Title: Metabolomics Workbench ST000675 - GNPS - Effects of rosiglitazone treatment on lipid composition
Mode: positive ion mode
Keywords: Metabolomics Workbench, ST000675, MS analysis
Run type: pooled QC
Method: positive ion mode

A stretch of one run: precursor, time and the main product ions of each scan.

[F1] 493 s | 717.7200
88.1138 3694, 184.0755 617, 195.0963 371, 266.2832 271, 461.3188 178, 523.4741 304, 545.4550 349, 602.5349 1140, 616.6116 165, 630.6230 1124, 630.6460 375, 635.5096 251, 717.7208 10000

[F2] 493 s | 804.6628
205.1634 136, 414.2708 309, 489.3867 158, 491.4116 369, 505.3904 897, 507.4093 1161, 517.4076 173, 519.4214 209, 519.4441 552, 531.4086 656, 533.4244 597, 545.4565 300, 547.4726 732, 559.4447 168, 561.4401 199, 575.5087 895, 587.4674 640, 589.4875 435, 599.5108 279, 601.5211 416, 605.5583 222, 615.4985 407, 615.5271 207, 617.4957 142, 617.5223 165, 769.6420 480, 787.6494 2206, 804.6599 10000

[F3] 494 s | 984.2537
223.0677 114, 225.0670 103, 268.9970 112, 281.0495 226, 281.0632 243, 282.0451 115, 283.0431 308, 341.0256 525, 342.0231 169, 343.0229 222, 355.0729 1288, 356.0745 656, 357.0681 841, 371.1059 1154, 372.0996 464, 373.0975 669, 429.0869 235, 429.1031 153, 430.0863 253, 445.1145 512, 445.1398 129, 446.1171 209, 447.1166 541, 519.1433 104, 519.1713 104, 521.1397 139, 823.6044 175, 984.2557 10000

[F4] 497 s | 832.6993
261.2219 301, 515.4136 323, 517.4250 635, 519.4416 1700, 521.4662 159, 533.3873 598, 535.3918 157, 535.4243 776, 536.4402 159, 537.4480 197, 541.4206 160, 543.4470 441, 545.4550 478, 547.4722 494, 559.4211 175, 561.4548 507, 569.4612 293, 571.4677 210, 573.4886 403, 597.4873 916, 599.5069 232, 601.5280 319, 615.4982 563, 779.6608 534, 789.5814 164, 797.6617 8574, 815.6678 545, 832.6932 10000

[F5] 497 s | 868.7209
265.2582 93, 277.2124 146, 313.2795 162, 467.3768 167, 477.3516 119, 505.3849 147, 509.3858 638, 517.3936 86, 523.4704 1730, 535.3997 1086, 549.4822 122, 561.4500 1351, 577.4546 175, 577.5176 995, 589.4827 583, 595.4601 269, 605.4724 273, 623.4800 163, 693.5702 656, 773.6003 106, 773.6344 271, 791.6204 160, 799.6766 148, 817.6871 556, 833.6757 210, 850.6834 97, 851.7067 97, 868.7242 10000

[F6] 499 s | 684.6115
74.0987 665, 88.1139 802, 207.0378 87, 281.0527 152, 341.0149 530, 341.0406 112, 355.2819 114, 381.3088 59, 383.3156 89, 409.3342 244, 422.3893 248, 429.0931 375, 549.5005 354, 602.5127 519, 602.5361 74, 648.6387 1000, 666.6208 858, 666.6526 830, 684.6094 10000

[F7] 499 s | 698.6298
59.0637 126, 60.0832 79, 88.0776 73, 88.1138 3274, 100.1109 78, 102.1309 87, 163.1527 80, 309.2779 82, 310.2834 179, 311.3066 248, 382.2988 92, 397.2995 155, 425.3188 299, 425.3339 113, 495.4432 243, 495.4617 52, 523.4656 214, 549.4712 165, 549.4955 110, 551.4915 110, 551.5115 526, 579.5242 601, 583.5623 113, 663.5656 161, 681.4595 163, 681.5627 163, 698.6198 10000

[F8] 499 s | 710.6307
74.0986 2052, 88.1174 70, 100.1118 537, 283.2611 175, 309.2816 78, 313.2683 79, 415.3628 91, 521.4623 203, 535.4811 103, 622.4753 111, 650.4445 76, 650.4786 113, 693.5619 59, 710.6294 10000

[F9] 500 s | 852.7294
277.2164 240, 313.2723 214, 339.2878 141, 465.3476 133, 493.3835 248, 519.4006 241, 523.4713 2505, 535.4332 880, 543.4443 173, 549.4897 620, 551.5026 363, 561.4510 3972, 563.4621 338, 575.5031 394, 576.5088 148, 577.5218 2864, 579.4618 672, 589.4827 1672, 607.4916 316, 617.5258 175, 693.5660 1646, 793.6382 182, 799.6835 427, 801.6964 143, 817.6912 2861, 835.6451 227, 835.6938 522, 852.7237 10000

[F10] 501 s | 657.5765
238.2260 129, 240.2398 84, 310.0530 68, 355.2823 150, 356.2894 377, 357.2922 515, 358.2968 324, 381.3007 518, 382.3050 1804, 383.3070 2866, 384.3126 2751, 385.3228 1186, 386.3264 662, 409.3296 84, 410.3363 275, 411.3390 413, 412.3421 243, 524.4709 131, 549.4907 95, 550.4952 628, 550.7256 99, 551.4963 1223, 552.4968 4004, 579.5309 142, 580.5284 545, 640.5579 104, 655.4614 92, 657.5772 10000

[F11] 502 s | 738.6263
60.0861 75, 100.1121 292, 101.1189 321, 102.0919 129, 102.1290 2361, 137.1007 99, 155.1092 250, 237.2198 121, 239.2337 94, 321.2273 65, 437.3144 76, 437.3260 323, 439.3431 556, 465.3681 1234, 467.3750 607, 493.3932 350, 549.4879 5269, 550.4922 85, 577.5155 950, 580.5543 336, 605.5414 953, 678.4788 95, 678.4972 158, 678.5234 284, 679.4902 126, 703.5797 129, 721.5947 528, 738.6351 10000

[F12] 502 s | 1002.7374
309.2809 1782, 520.4160 105, 564.3524 73, 564.4261 73, 577.5145 292, 603.5342 226, 685.4892 361, 967.7167 95, 967.7935 143, 994.2037 338, 1002.7448 10000

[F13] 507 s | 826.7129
313.2721 225, 465.3567 301, 467.3738 4878, 493.3866 10000, 495.4432 217, 497.4422 261, 509.3750 230, 535.4338 627, 549.4847 659, 550.4971 378, 551.5025 1233, 553.4508 261, 553.5229 192, 561.4412 191, 577.5200 4756, 578.5200 459, 579.5213 610, 591.5235 178, 597.4958 394, 599.5142 184, 625.5208 183, 646.6510 515, 731.6218 223, 749.6017 235, 749.6236 179, 791.6773 3873, 808.6993 1458, 809.6515 588

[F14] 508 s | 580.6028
83.0847 87, 240.2683 409, 268.2997 2258, 286.3168 385, 312.3273 623, 340.3535 186, 340.3662 78, 473.4005 184, 562.5953 2751, 563.5513 176, 563.5806 75, 580.5994 10000

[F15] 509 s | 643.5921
314.2759 577, 341.3038 1289, 342.2995 804, 343.3164 708, 344.3086 458, 355.2913 758, 356.2885 1347, 369.0832 707, 369.3002 5982, 370.0866 1439, 370.3021 8218, 383.3163 3241, 384.3189 3238, 397.3336 1765, 398.3328 1650, 412.3580 460, 426.3615 805, 468.4101 827, 496.4533 694, 509.4474 702, 510.4614 1868, 524.4694 1639, 537.4881 1518, 538.4883 8894, 607.5464 558, 608.5613 10000, 610.3068 489, 626.3307 3634

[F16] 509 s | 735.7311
88.1133 3169, 102.1287 64, 262.2529 294, 264.2638 106, 280.2675 89, 479.3773 88, 612.6142 193, 630.6165 1823, 648.6290 701, 673.4910 69, 735.7339 10000

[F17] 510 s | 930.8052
275.1995 256, 277.2180 708, 295.2246 240, 339.2890 238, 489.3623 637, 491.3781 521, 575.5013 328, 595.4734 332, 599.5078 470, 601.5189 5437, 603.5301 596, 613.4828 7161, 615.4973 5000, 617.5133 1732, 619.5319 408, 629.4836 448, 631.4908 2630, 633.5073 729, 771.6142 3660, 773.6371 359, 781.6362 705, 795.6461 453, 867.7516 277, 877.7302 2098, 895.7379 10000, 912.7293 299, 912.7737 411, 913.7490 3866

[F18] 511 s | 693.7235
88.1139 4255, 250.2579 80, 262.2524 622, 266.2834 116, 280.2706 137, 337.2762 220, 338.2795 106, 339.2905 277, 340.2932 252, 340.3548 102, 393.3375 186, 394.3397 271, 395.3602 219, 396.3581 223, 422.3669 129, 576.5001 69, 578.5322 102, 588.6115 294, 606.6213 1343, 612.6046 266, 630.6210 2275, 634.6405 61, 648.6306 779, 658.5857 1575, 675.6813 50, 676.5777 97, 676.5998 466, 693.7236 10000

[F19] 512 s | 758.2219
147.0670 203, 207.0333 173, 221.0869 375, 265.0197 58, 267.0013 141, 281.0524 1752, 295.1027 96, 326.9677 189, 341.0204 800, 355.0706 652, 369.1219 59, 415.0394 622, 429.0918 801, 503.1095 1354, 524.4814 52, 693.6402 54, 739.6522 109, 758.2241 10000

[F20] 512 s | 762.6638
74.0990 1002, 88.1168 111, 100.1123 453, 184.0713 381, 221.0896 131, 268.9962 64, 281.0558 156, 282.0495 99, 283.0531 358, 285.0493 66, 342.0246 91, 343.0185 249, 344.0258 109, 345.0135 109, 417.0351 100, 431.0892 160, 433.0886 72, 433.1129 61, 491.3604 65, 491.3839 87, 507.1062 88, 575.4996 106, 577.5269 1058, 621.6229 98, 694.5400 104, 702.5349 156, 745.6136 80, 762.6528 10000

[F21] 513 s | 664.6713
59.0628 1541, 124.9753 143, 165.0942 82, 262.2635 259, 266.2833 174, 278.2806 284, 279.2851 1116, 280.2892 410, 297.2967 220, 376.3553 83, 384.1494 83, 496.2666 681, 549.4999 300, 551.3260 200, 552.3340 250, 608.3856 341, 608.4065 105, 616.6291 106, 628.6265 1285, 629.5374 1065, 630.6190 80, 644.6274 108, 645.6312 108, 646.5819 271, 646.6437 4221, 647.5321 244, 647.5775 488, 664.6689 10000

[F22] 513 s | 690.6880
59.0643 1163, 95.0878 125, 269.2371 105, 287.2449 109, 369.3273 277, 369.3499 62, 575.4980 2076, 602.5165 79, 602.5356 236, 655.5682 328, 672.5627 333, 690.6855 10000

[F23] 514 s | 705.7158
74.0994 2032, 100.1123 228, 161.1349 385, 266.2783 601, 266.2934 663, 279.2898 253, 340.3536 280, 384.3210 297, 579.3674 1095, 588.6050 355, 588.6238 552, 601.5167 2351, 606.6162 6909, 614.6291 2727, 632.6306 4590, 645.5613 1156, 705.7176 10000

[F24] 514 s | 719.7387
88.1142 3870, 266.2852 129, 284.3004 110, 339.2861 50, 398.3432 82, 421.3329 56, 548.4698 80, 578.5283 82, 604.5430 279, 606.6219 68, 614.6238 177, 632.5968 78, 632.6393 1346, 659.5772 70, 701.6665 266, 702.5709 109, 702.6004 127, 719.7366 10000

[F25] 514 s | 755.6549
313.2817 127, 399.3261 168, 427.3261 232, 438.3668 101, 441.3362 101, 453.3583 490, 454.3632 298, 459.3574 129, 481.3892 354, 482.3985 162, 550.4930 392, 551.4895 179, 552.5051 504, 578.5266 786, 580.5342 435, 597.4887 127, 663.6149 163, 670.6159 234, 673.5369 533, 677.6257 198, 687.6055 508, 691.6359 168, 705.6193 814, 709.6537 959, 719.6334 673, 737.6433 10000, 755.6584 6157

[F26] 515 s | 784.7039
184.0742 331, 313.2725 427, 437.3560 237, 465.3907 204, 467.4072 1218, 492.4098 586, 493.4249 5732, 495.4401 10000, 496.4591 210, 510.4142 277, 511.4404 619, 521.4568 5933, 522.4551 259, 523.4678 2207, 538.4523 350, 539.4577 548, 549.4893 5093, 550.4937 2233, 551.4999 3418, 567.4858 225, 577.5202 635, 599.5127 647, 749.6615 2003, 749.7053 258, 767.4770 418, 767.6221 261, 767.6777 3704, 784.6984 9590

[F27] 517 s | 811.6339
493.4265 985, 494.4305 1241, 495.4409 1196, 496.4449 2257, 519.4402 983, 520.4461 1987, 521.4589 3606, 522.4598 6582, 523.4712 300, 524.4783 507, 538.4594 139, 547.4725 1332, 548.4771 2744, 549.4878 709, 550.4927 841, 552.4948 129, 575.5049 587, 576.5081 1719, 577.5195 159, 578.5193 335, 594.5237 155, 604.5378 244, 758.6710 145, 775.6752 157, 776.6843 2717, 793.7002 228, 794.6907 2080, 811.6436 10000

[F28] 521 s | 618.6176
88.1106 81, 121.1042 102, 236.2369 124, 238.2526 143, 250.2554 1034, 252.2654 287, 264.2675 2312, 268.2626 193, 278.2845 77, 282.2845 556, 354.3631 130, 354.3780 109, 588.6137 224, 600.6066 1543, 601.5908 113, 618.6154 10000

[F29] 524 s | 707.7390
69.0471 145, 88.1135 4158, 266.2819 186, 354.3707 164, 405.2936 90, 407.3165 148, 408.3231 194, 409.3334 222, 410.3295 227, 411.3386 96, 412.3421 89, 433.3318 199, 434.3359 168, 440.3830 83, 522.4413 90, 522.4680 114, 523.4833 96, 524.4746 293, 546.4625 104, 549.4881 154, 602.4964 95, 602.5295 266, 602.6318 213, 620.6335 1519, 672.6001 177, 690.5686 138, 690.6049 97, 707.7370 10000

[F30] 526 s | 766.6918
60.0843 130, 102.1294 4576, 155.1058 309, 313.2742 166, 339.2925 101, 467.3735 844, 493.3858 2060, 577.5181 10000, 578.5327 148, 581.5450 283, 605.5630 134, 764.1871 151

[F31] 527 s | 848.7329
261.2196 273, 309.2783 604, 521.4510 262, 523.4743 347, 531.4411 400, 533.4529 322, 535.4734 1069, 547.4698 668, 549.4742 1941, 550.4575 279, 551.4656 1207, 557.4582 936, 559.4761 410, 561.4861 623, 563.4929 787, 571.4762 270, 573.4899 569, 575.4326 635, 575.4665 1009, 575.5026 1833, 577.5199 2384, 587.4987 358, 589.4865 543, 603.4988 581, 795.6866 657, 813.6947 5996, 831.6807 1708, 848.7272 10000

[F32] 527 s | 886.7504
259.2072 253, 261.2222 100, 337.2766 133, 547.4688 163, 569.4584 377, 571.4745 708, 573.4873 1208, 575.5052 757, 587.4666 216, 588.4709 206, 589.4805 791, 591.4907 236, 595.4749 896, 597.4901 443, 599.5018 1071, 601.5220 403, 613.4697 104, 615.4971 351, 767.6367 106, 833.7052 394, 851.7133 10000, 868.6884 110, 868.7197 125, 869.7224 740, 886.7435 7676

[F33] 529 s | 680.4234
383.1466 283, 383.3174 4185, 407.3214 1167, 495.2566 4182, 551.2953 679, 551.3360 848, 575.5201 1041, 607.4001 6182, 645.5717 1470, 663.4259 2793, 663.4548 10000

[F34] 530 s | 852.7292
259.2074 160, 261.2217 199, 277.2189 387, 313.2742 214, 317.2511 114, 439.3469 175, 505.3967 113, 519.4385 129, 523.4733 3491, 545.4579 638, 549.4849 443, 551.4977 177, 561.4537 2031, 573.4865 588, 574.4934 114, 577.5240 633, 579.5283 161, 589.4844 1350, 595.4764 120, 596.4769 171, 693.5717 125, 783.6874 252, 799.6869 367, 801.7048 889, 817.6953 1299, 834.7098 164, 834.7336 209, 852.7241 10000

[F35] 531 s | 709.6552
263.2382 376, 264.2415 255, 265.2538 307, 266.2571 218, 409.3328 6710, 410.3366 8841, 411.3490 3355, 412.3522 4536, 435.3485 4240, 436.3524 6735, 437.3651 519, 438.3672 883, 463.3801 196, 464.3828 403, 466.3996 197, 491.4106 229, 492.4144 564, 494.4308 190, 520.4456 355, 521.4592 204, 522.4619 639, 548.4767 384, 550.4913 212, 575.5043 1933, 576.5079 10000, 603.5347 1020, 604.5394 7346, 692.5908 688

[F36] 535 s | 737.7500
88.1136 3398, 435.3492 1000, 436.3532 3499, 437.3545 6740, 438.3629 8596, 439.3709 7335, 440.3738 5361, 490.3979 1151, 491.3998 2316, 492.4079 1815, 518.4277 1050, 519.4328 2550, 520.4399 3273, 521.4498 1874, 522.4548 2249, 548.4714 1919, 549.4788 2074, 550.4829 2632, 575.4943 1049, 576.4927 1179, 602.5202 1916, 603.5283 3889, 604.5281 9145, 632.6361 2225, 702.5832 1459, 720.5170 1255, 720.6085 3067, 737.7484 10000

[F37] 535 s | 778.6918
88.1138 2458, 221.0498 118, 313.2751 68, 461.2978 55, 467.4087 407, 473.3277 180, 479.3778 87, 481.3910 54, 495.4411 123, 505.3900 236, 519.4446 54, 521.4579 300, 523.4747 100, 547.4781 151, 549.4893 780, 575.5024 2854, 577.5200 863, 603.5297 52, 725.6147 71, 743.6212 673, 761.6227 318, 778.6844 10000

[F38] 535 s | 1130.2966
223.0634 60, 266.9992 151, 281.0535 302, 297.0843 121, 341.0198 439, 355.0707 1368, 371.1021 1786, 415.0296 58, 429.0885 875, 445.1211 1252, 503.1061 212, 519.1335 194, 1130.2958 10000

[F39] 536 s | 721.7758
88.1140 10000, 265.2700 160, 266.2850 410, 338.2796 204, 339.2819 284, 340.2907 221, 368.3963 139, 421.3653 326, 422.3586 196, 422.3751 208, 423.3365 125, 423.3760 211, 424.3485 154, 424.3785 338, 424.4057 135, 448.3488 333, 550.4936 153, 576.5087 320, 580.5366 169, 588.5021 136, 606.5432 218, 606.5689 138, 616.6368 616, 634.6511 4299, 686.6209 1609, 704.6141 186, 704.6497 136, 719.4487 150

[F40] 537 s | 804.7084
88.0781 55, 88.1138 2456, 277.2214 51, 309.2762 65, 313.2729 64, 493.4247 735, 505.3892 75, 507.3940 96, 507.4135 59, 519.4407 317, 523.4741 82, 524.4720 143, 531.4058 92, 533.4141 61, 545.4543 304, 547.4735 1294, 548.4758 68, 549.4871 200, 559.4269 75, 573.4862 1436, 575.5040 1504, 601.5186 1777, 603.5385 238, 769.6492 65, 787.6454 480, 804.7022 10000

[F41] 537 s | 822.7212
88.1142 184, 507.4523 226, 509.4560 1236, 521.4518 273, 521.4703 192, 523.4333 1080, 524.4815 240, 535.4276 218, 535.4731 872, 537.4522 190, 537.5032 275, 548.4866 303, 549.4540 1904, 550.4962 317, 551.4683 662, 563.4653 2522, 575.5010 295, 576.5146 283, 577.4831 1107, 577.5188 636, 579.4952 260, 591.5180 297, 605.5242 347, 740.5943 267, 787.6639 179, 805.6489 194, 805.6906 1025, 822.7122 10000

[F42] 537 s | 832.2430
147.0661 122, 207.0344 105, 221.0841 550, 266.9980 181, 281.0519 1021, 295.1017 151, 326.9677 84, 341.0204 375, 355.0710 2825, 400.9872 141, 415.0361 311, 429.0885 425, 489.0542 83, 503.1065 460, 577.1245 233, 815.2253 116, 832.2417 10000

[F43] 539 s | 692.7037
59.0640 1284, 266.2864 133, 328.9435 197, 337.2773 249, 408.3188 603, 409.3096 439, 577.5068 1276, 577.5278 628, 634.6499 512, 692.7026 10000

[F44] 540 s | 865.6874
263.2389 138, 313.2711 141, 547.4730 1356, 548.4762 2546, 549.4886 2449, 550.4924 4565, 551.5011 146, 573.4887 2117, 574.4925 5034, 575.5038 2177, 576.5079 4478, 577.5161 310, 578.5233 500, 591.4987 161, 592.4946 275, 594.5178 152, 601.5206 705, 602.5210 1755, 604.5375 192, 812.7200 729, 829.7292 335, 830.7326 10000, 847.7607 117, 848.7414 1636, 865.6932 4617

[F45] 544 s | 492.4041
102.1294 10000, 251.0424 928, 251.0584 206, 363.1730 1949, 411.0942 509, 475.1808 568, 475.2963 3792, 492.4047 2167

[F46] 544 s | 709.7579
88.1141 6031, 264.2608 1665, 339.2838 871, 408.3072 955, 409.3328 3278, 410.3342 2690, 411.3434 2728, 412.3493 3462, 435.3500 3535, 436.3470 3632, 438.3591 1155, 464.3747 849, 465.4065 1275, 468.4179 853, 493.4226 1925, 493.4431 962, 521.4722 1041, 522.4539 1170, 523.4882 1261, 524.4743 1353, 548.4734 1476, 552.5068 926, 575.5024 1512, 576.5041 4363, 604.5399 5700, 622.6353 1671, 674.6091 3173, 709.7490 10000

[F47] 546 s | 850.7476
535.4678 360, 537.4898 1086, 545.4628 196, 547.4753 222, 549.4865 471, 550.4854 320, 551.4617 530, 551.4895 272, 551.5102 219, 553.4570 195, 559.4745 591, 561.4851 384, 563.4971 1084, 573.4925 450, 575.5045 1283, 576.4692 318, 576.5125 244, 577.4935 3086, 579.4954 239, 589.5239 191, 591.4941 806, 591.5455 198, 594.5124 192, 797.7085 318, 815.7080 2103, 833.6207 196, 833.7094 1339, 850.7391 10000

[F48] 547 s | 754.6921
88.1140 3486, 455.3480 59, 466.4026 87, 481.3920 96, 495.4484 275, 523.4717 1357, 525.4745 57, 551.5042 1366, 577.5143 195, 577.5385 72, 737.6140 116, 754.6872 10000

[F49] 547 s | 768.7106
60.0830 100, 74.0991 443, 75.1008 140, 88.1146 362, 102.1286 2426, 155.1036 121, 184.0710 88, 313.2757 115, 468.3639 70, 469.3908 70, 495.3924 264, 551.5087 152, 577.5174 207, 579.5054 182, 579.5289 957, 579.5472 382, 627.5490 54, 653.5452 55, 768.7014 10000

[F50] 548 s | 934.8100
88.1132 240, 277.2144 186, 339.2890 114, 493.3900 103, 577.5192 472, 589.4846 251, 599.5050 176, 600.5049 276, 601.5096 392, 602.5184 175, 603.5327 514, 604.5377 400, 605.5435 908, 615.4943 1067, 616.5017 605, 617.5089 1249, 635.5183 301, 643.5310 100, 775.6450 131, 799.6703 193, 871.7379 207, 881.7567 435, 883.7684 1227, 899.7604 1644, 916.7888 579, 917.7296 146, 917.7777 199, 934.8057 10000

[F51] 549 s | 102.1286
58.0684 1564, 60.0476 5073, 60.0847 1105, 61.0667 86, 72.0831 421, 74.0988 1038, 84.0855 116, 102.1286 10000
